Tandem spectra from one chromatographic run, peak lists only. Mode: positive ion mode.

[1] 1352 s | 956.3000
163.0609; 44
223.0652; 42
237.0801; 999
238.0808; 408
239.0767; 511
240.0781; 74
311.0980; 51

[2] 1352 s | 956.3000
237.0607; 64
238.0274; 31
239.1053; 38
905.5502; 36
906.6657; 226
907.3007; 999

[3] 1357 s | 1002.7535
254.2485; 999
282.2797; 104
946.5737; 33
983.7081; 106
984.7042; 92

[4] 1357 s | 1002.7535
254.2105; 999
282.2729; 125
651.6209; 235
747.6045; 34
748.6168; 63
749.6227; 96
983.8043; 42
984.8514; 66
1002.7504; 368

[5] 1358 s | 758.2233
147.0661; 185
149.0453; 552
221.0850; 499
225.0436; 260
281.0521; 999
299.0625; 591
341.0188; 724
355.0710; 445
359.0297; 454
415.0381; 536

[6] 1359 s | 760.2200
149.0453; 745
221.0850; 549
281.0520; 999
282.0524; 411
283.0493; 354
299.0625; 585
341.0187; 569
343.0166; 359
359.0298; 345
417.0361; 355

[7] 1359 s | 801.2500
184.0936; 999
185.0339; 107
548.2255; 46
549.2398; 35
741.6337; 42
743.4973; 31
758.5838; 33
782.7418; 125
783.8577; 161

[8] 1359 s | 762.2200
149.0452; 999
221.0848; 604
281.0520; 816
282.0523; 580
283.0490; 865
299.0622; 441
301.0596; 571
341.0185; 438
343.0166; 713
361.0270; 479

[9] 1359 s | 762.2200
281.0248; 661
282.0282; 606
283.0068; 913
431.0753; 614
432.1106; 358
433.0681; 312
504.1121; 389
505.1026; 999
506.1011; 815
507.1054; 809

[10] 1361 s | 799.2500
184.0140; 999
739.5700; 88
781.5865; 213

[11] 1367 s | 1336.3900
941.7426; 596
1058.5103; 498
1164.7118; 550
1250.7468; 938
1251.6289; 999
1270.2271; 488
1275.9032; 644
1278.0465; 499
1300.2249; 376
1317.6877; 639

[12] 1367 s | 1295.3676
355.1225; 338
417.2904; 67
429.0158; 205
430.0409; 110
445.2890; 104
503.1879; 122
504.3356; 109
505.2261; 78
1111.1160; 68
1261.1195; 999

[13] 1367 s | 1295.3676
341.0974; 119
355.0790; 325
356.1218; 111
429.2222; 199
503.1862; 366
1244.3281; 175
1252.3077; 155
1258.5254; 255
1259.5625; 225
1260.2629; 999

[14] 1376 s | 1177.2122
509.1653; 999
1057.7290; 401
1117.7871; 391
1119.6531; 497
1120.6541; 346
1129.0480; 500
1141.3763; 622
1143.0973; 410
1160.1309; 436
1161.0288; 395

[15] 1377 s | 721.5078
184.0731; 999
207.0506; 409
295.9529; 479
352.0218; 494
387.6549; 493
424.7335; 432
586.5315; 460
662.7902; 484
668.4847; 427
699.1064; 446

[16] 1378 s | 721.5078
591.0911; 349
633.5148; 240
636.9057; 159
661.4572; 792
663.5063; 435
685.5889; 260
686.4755; 175
702.5725; 223
703.4891; 999
704.5560; 532

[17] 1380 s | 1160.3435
355.0261; 228
356.0753; 180
1086.5872; 188
1097.9291; 210
1100.7487; 162
1112.2428; 999
1125.0989; 129
1126.4773; 160
1127.7405; 201
1143.0839; 295

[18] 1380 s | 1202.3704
727.7161; 332
816.6197; 182
868.0493; 250
1027.0341; 312
1128.7802; 300
1130.0570; 319
1142.9098; 206
1143.6991; 301
1185.1177; 330
1185.9075; 999

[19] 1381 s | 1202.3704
340.9193; 402
835.9118; 397
836.6542; 259
839.7183; 329
855.1004; 400
1112.9688; 288
1142.7283; 654
1183.8254; 786
1184.6506; 999
1194.0793; 287

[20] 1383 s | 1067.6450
787.3329; 139
843.3968; 736
899.4587; 953
955.5214; 999
1011.5861; 192

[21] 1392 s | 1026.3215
237.0725; 102
755.1680; 57
976.3348; 126
977.2497; 999

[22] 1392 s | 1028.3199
163.0609; 42
207.0694; 41
223.0644; 67
237.0800; 999
238.0807; 243
239.0766; 160
311.0988; 56

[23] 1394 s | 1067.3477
503.2574; 66
682.5568; 62
759.5537; 270
784.6130; 268
787.5894; 795
788.6041; 63
812.5400; 88
956.4668; 265
1012.6031; 999
1049.8402; 64

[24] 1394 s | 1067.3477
955.5454; 83
1011.5803; 999
1012.3381; 49

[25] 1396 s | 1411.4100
1002.8191; 454
1077.9962; 999
1202.6050; 446
1203.8136; 485
1251.5767; 651
1289.7992; 730
1325.3971; 400
1351.3610; 514
1355.7928; 401
1392.9042; 525

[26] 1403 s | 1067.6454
843.3946; 39
899.4586; 210
955.5204; 999
1011.5852; 110

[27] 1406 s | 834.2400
149.0454; 491
221.0850; 737
225.0437; 257
281.0522; 598
285.0108; 270
299.0626; 351
341.0189; 294
355.0711; 999
356.0718; 538
357.0687; 712

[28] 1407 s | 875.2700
284.8258; 221
310.3543; 341
553.4503; 227
601.5839; 268
757.5950; 246
800.8930; 267
815.5327; 328
816.6248; 999
857.6359; 584
859.5989; 237

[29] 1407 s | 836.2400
149.0452; 540
221.0848; 502
223.0814; 363
281.0523; 344
283.0490; 433
355.0707; 520
356.0715; 551
357.0687; 999
358.0692; 416
652.6025; 383

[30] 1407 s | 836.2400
281.0759; 154
283.0695; 187
355.0789; 540
356.0974; 505
357.0575; 999
358.0524; 381
359.0997; 278
431.2059; 158
776.6461; 327
777.6673; 179

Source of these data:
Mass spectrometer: LTQ Velos ETD
Sample: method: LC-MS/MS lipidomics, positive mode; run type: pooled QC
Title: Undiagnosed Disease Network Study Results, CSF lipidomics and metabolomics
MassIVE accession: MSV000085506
